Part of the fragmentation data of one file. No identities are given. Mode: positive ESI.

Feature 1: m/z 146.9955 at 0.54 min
101.044=100 / 103.059=71 / 104.108=39 / 106.122=85

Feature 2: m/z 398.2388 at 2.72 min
118.091=4 / 137.082=3 / 151.068=4 / 259.195=2 / 309.220=5 / 313.170=11 / 341.159=2 / 382.203=3 / 398.239=100

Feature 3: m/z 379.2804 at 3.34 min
109.099=49 / 119.031=42 / 131.083=37 / 135.066=85 / 149.115=30 / 153.077=100 / 154.081=34 / 171.101=49 / 184.098=33 / 187.108=37 / 196.128=36 / 207.117=77 / 253.133=54 / 265.183=46

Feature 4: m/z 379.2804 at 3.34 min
103.039=48 / 109.015=38 / 123.060=30 / 149.121=35 / 150.120=65 / 153.075=66 / 155.113=36 / 161.081=76 / 163.044=25 / 176.095=28 / 199.075=27 / 207.119=100 / 223.094=40 / 253.130=28

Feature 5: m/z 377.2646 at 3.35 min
103.025=35 / 109.024=59 / 125.001=65 / 149.120=93 / 153.074=24 / 183.119=21 / 193.115=11 / 195.122=24 / 207.120=100 / 224.114=55 / 251.158=38 / 359.251=62 / 360.253=14 / 377.265=34

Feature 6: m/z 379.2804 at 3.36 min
121.055=20 / 135.083=26 / 137.066=32 / 143.020=21 / 153.083=16 / 175.106=11 / 180.091=24 / 185.077=30 / 193.107=11 / 207.121=100 / 208.124=18 / 209.038=9 / 217.083=14 / 317.242=11

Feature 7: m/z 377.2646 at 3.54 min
133.052=12 / 229.135=45 / 249.146=100 / 250.145=6 / 334.169=26

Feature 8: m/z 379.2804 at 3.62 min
103.040=53 / 111.081=47 / 119.089=50 / 151.060=16 / 151.131=75 / 153.076=30 / 165.014=39 / 173.114=26 / 179.090=21 / 191.138=30 / 209.143=100 / 237.916=21 / 255.141=21 / 349.999=11

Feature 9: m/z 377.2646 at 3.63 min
107.093=100 / 108.076=13 / 118.052=47 / 139.089=29 / 209.125=45 / 220.125=59 / 234.125=70 / 268.155=28 / 278.993=29 / 303.180=5

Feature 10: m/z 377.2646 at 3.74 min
136.058=35 / 149.044=26 / 156.051=23 / 166.073=60 / 196.122=29 / 218.071=21 / 240.157=50 / 249.145=54 / 249.242=5 / 276.178=27 / 304.139=30 / 342.120=26 / 377.263=100

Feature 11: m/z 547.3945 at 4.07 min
151.077=11 / 191.103=10 / 193.116=9 / 213.107=8 / 250.178=20 / 264.167=12 / 331.931=11 / 359.244=14 / 373.999=20 / 375.219=12 / 375.253=74 / 376.250=40 / 393.259=18 / 547.393=100

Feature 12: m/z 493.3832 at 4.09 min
107.081=100 / 124.021=16 / 133.098=97 / 135.113=74 / 191.150=29 / 261.210=95 / 291.083=92 / 338.266=35 / 378.273=45 / 410.151=27 / 493.391=100

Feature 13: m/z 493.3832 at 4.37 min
116.051=8 / 125.066=14 / 179.101=5 / 337.270=100 / 337.928=5 / 338.270=34 / 339.259=14 / 339.768=4 / 493.384=34

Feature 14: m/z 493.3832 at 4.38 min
105.071=13 / 223.161=14 / 337.271=100 / 337.951=5 / 338.279=15 / 339.240=23 / 340.260=28 / 402.230=6 / 493.380=41

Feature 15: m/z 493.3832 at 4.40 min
151.110=9 / 192.100=16 / 200.972=27 / 214.943=6 / 240.189=18 / 337.273=100 / 338.275=15 / 339.264=7 / 340.239=8 / 365.277=15 / 411.363=6 / 437.245=15 / 493.380=28

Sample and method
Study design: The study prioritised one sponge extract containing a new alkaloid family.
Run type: standard
Method: UPLC-QTOF MS/MS, Agilent 6545
Dataset: Marine Specimens Lab
